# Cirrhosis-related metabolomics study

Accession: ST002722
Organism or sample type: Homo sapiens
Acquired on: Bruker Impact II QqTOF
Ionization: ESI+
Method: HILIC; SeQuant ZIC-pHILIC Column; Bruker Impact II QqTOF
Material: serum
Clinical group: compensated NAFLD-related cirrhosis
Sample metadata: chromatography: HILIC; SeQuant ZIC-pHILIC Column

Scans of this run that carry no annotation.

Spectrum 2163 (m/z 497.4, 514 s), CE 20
86.1 55 / 104.1 991 / 105.1 49 / 184.1 999 / 185.1 60 / 478.3 96 / 497.4 527

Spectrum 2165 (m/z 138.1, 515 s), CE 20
65.0 42 / 67.1 21 / 78.0 33 / 79.0 20 / 92.1 203 / 93.1 47 / 94.1 260 / 95.1 13 / 96.0 21 / 110.1 51 / 138.1 999

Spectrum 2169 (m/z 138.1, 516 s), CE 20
65.0 42 / 67.1 32 / 78.0 44 / 79.0 25 / 92.1 195 / 93.1 45 / 94.1 311 / 95.1 22 / 96.0 28 / 110.1 72 / 138.1 999

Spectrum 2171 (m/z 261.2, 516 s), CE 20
84.0 609 / 86.1 999 / 130.1 190 / 132.1 721 / 198.1 121 / 244.1 140 / 261.2 150

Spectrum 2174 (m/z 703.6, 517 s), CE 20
184.1 999 / 185.1 45 / 701.6 85 / 703.6 402

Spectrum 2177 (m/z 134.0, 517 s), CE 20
88.0 999 / 134.0 168

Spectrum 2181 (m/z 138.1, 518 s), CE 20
65.0 52 / 67.1 25 / 78.0 42 / 79.0 24 / 92.1 210 / 93.1 55 / 94.1 260 / 95.1 13 / 96.0 23 / 110.1 71 / 138.1 999

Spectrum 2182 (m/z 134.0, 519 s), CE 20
73.1 144 / 88.0 999

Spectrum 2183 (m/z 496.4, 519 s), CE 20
86.1 21 / 104.1 476 / 105.1 31 / 184.1 524 / 185.1 31 / 478.3 45 / 496.3 999

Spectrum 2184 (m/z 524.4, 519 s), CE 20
86.1 23 / 104.1 500 / 105.1 24 / 184.1 528 / 185.1 31 / 506.4 38 / 522.4 147 / 524.4 999

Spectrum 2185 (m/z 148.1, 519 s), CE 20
100.1 999

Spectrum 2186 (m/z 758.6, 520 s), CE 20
184.1 999 / 758.6 976

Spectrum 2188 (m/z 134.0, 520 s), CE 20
73.1 143 / 88.0 999 / 134.0 171

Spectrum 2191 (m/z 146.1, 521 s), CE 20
82.1 900 / 100.1 999

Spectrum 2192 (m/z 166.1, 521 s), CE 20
103.1 377 / 120.1 999

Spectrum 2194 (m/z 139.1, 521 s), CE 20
65.0 204 / 66.0 45 / 67.1 110 / 78.0 169 / 79.0 107 / 92.1 784 / 93.1 252 / 94.1 999 / 95.1 71 / 96.0 51 / 110.1 223 / 139.1 307

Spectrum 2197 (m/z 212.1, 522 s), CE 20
90.1 279 / 123.0 317 / 212.1 999

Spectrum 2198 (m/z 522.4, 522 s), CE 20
86.1 56 / 104.1 935 / 105.1 47 / 184.1 999 / 185.1 62 / 506.4 95 / 520.3 126 / 522.4 404

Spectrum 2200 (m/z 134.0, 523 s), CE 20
87.0 68 / 88.0 999 / 134.0 108

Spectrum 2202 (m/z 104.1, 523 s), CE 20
104.1 999

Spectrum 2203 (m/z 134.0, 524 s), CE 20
73.1 64 / 87.0 144 / 88.0 999 / 134.0 142

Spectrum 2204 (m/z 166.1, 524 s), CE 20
103.1 209 / 120.1 999 / 121.1 95

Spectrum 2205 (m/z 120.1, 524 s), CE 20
91.1 380 / 103.1 468 / 118.1 999 / 120.1 979

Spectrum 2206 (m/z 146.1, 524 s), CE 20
82.1 714 / 100.1 999 / 146.1 498

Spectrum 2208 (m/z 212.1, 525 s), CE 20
72.1 219 / 90.1 228 / 123.0 198 / 212.1 999

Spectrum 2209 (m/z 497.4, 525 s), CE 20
86.1 63 / 104.1 999 / 105.1 52 / 184.1 982 / 185.1 52 / 258.1 42 / 478.3 96 / 497.4 638

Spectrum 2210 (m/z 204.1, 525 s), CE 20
104.1 999

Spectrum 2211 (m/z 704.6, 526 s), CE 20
184.1 999 / 185.1 47 / 702.6 52 / 704.6 219

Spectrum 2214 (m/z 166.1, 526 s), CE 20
103.1 230 / 120.1 999 / 121.1 71

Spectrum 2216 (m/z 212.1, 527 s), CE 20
72.1 132 / 90.1 199 / 123.0 205 / 212.1 999

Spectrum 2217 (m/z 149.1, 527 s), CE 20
103.1 999

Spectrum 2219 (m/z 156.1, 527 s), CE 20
69.0 999

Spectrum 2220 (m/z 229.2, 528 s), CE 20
70.1 493 / 142.1 541 / 229.2 999

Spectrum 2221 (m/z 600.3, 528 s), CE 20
120.1 283 / 166.1 999

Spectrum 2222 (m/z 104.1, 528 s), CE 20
77.0 985 / 95.1 999

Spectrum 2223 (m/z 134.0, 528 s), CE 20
88.0 999

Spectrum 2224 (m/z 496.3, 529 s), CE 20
86.1 27 / 104.1 502 / 105.1 28 / 184.1 513 / 185.1 31 / 478.3 49 / 496.3 999

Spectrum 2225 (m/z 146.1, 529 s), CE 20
79.1 350 / 82.1 653 / 100.1 441 / 103.1 999

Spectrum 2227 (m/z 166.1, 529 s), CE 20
103.1 201 / 120.1 999 / 121.1 87

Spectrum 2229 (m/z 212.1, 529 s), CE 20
72.1 146 / 88.1 47 / 90.1 205 / 123.0 190 / 168.1 111 / 212.1 999
